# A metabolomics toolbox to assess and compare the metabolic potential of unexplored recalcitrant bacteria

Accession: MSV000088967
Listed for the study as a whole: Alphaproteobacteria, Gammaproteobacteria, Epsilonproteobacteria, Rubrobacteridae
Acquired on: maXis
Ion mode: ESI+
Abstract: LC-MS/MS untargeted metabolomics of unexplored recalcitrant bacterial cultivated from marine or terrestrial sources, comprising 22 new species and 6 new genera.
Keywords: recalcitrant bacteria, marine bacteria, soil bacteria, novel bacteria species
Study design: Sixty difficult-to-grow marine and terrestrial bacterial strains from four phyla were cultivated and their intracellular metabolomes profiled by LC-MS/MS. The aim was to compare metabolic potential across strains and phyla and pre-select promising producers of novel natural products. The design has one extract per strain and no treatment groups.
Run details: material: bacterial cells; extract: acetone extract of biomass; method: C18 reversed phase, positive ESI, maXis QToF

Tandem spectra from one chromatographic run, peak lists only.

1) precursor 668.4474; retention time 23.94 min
mass/charge	INTENSITY
226.9525	1
305.2485	1
309.2791	1
665.9537	1
666.4570	1
668.4473	100

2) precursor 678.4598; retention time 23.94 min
mass/charge	INTENSITY
226.9517	1
309.2787	1
646.4342	12
646.9354	8
647.4373	3
647.9348	1
676.4395	5
676.4774	6
676.9398	4
678.4597	100

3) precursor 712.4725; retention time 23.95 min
mass/charge	INTENSITY
307.2651	2
646.4344	6
646.9354	4
647.4396	1
678.4606	14
678.9637	10
679.4636	4
679.9660	2
712.4736	100

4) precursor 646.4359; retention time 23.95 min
mass/charge	INTENSITY
309.2797	1
646.4342	100

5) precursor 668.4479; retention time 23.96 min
mass/charge	INTENSITY
90.9769	1
226.9516	2
305.2490	1
309.2801	1
665.9568	1
666.4607	1
668.4475	100

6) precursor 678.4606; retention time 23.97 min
mass/charge	INTENSITY
226.9520	1
309.2792	1
646.4340	7
646.9352	5
647.4368	2
676.4413	5
676.4769	4
676.9442	5
678.4603	100

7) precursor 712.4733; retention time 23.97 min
mass/charge	INTENSITY
226.9518	1
227.1999	1
307.2635	2
308.2674	1
309.2767	1
646.4337	2
646.9365	2
647.4394	1
677.4520	1
678.4604	8
678.9626	6
679.4612	3
712.4736	100

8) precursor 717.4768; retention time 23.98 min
mass/charge	INTENSITY
90.9765	3
226.9522	3
227.1998	4
646.9387	3
714.9826	3
717.4762	100

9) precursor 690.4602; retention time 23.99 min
mass/charge	INTENSITY
226.9524	1
305.2481	1
309.2787	1
655.4395	1
655.9425	1
687.9658	1
688.4685	1
690.4605	100

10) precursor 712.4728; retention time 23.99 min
mass/charge	INTENSITY
226.9522	1
265.9628	1
307.2634	2
309.2784	1
646.4357	1
646.9355	1
677.4516	2
677.9534	2
678.4594	5
678.9609	4
679.4615	2
712.4731	100

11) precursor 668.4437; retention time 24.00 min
mass/charge	INTENSITY
90.9767	1
226.9516	1
305.2486	1
309.2784	1
666.4529	1
668.4478	100

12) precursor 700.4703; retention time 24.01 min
mass/charge	INTENSITY
90.9768	18
158.9639	7
226.9515	26
294.9387	5
362.9269	16
430.9142	5
636.4258	2
668.4469	33
668.9488	26
669.4496	11
698.4515	14
698.4902	12
698.9511	17
700.4734	100
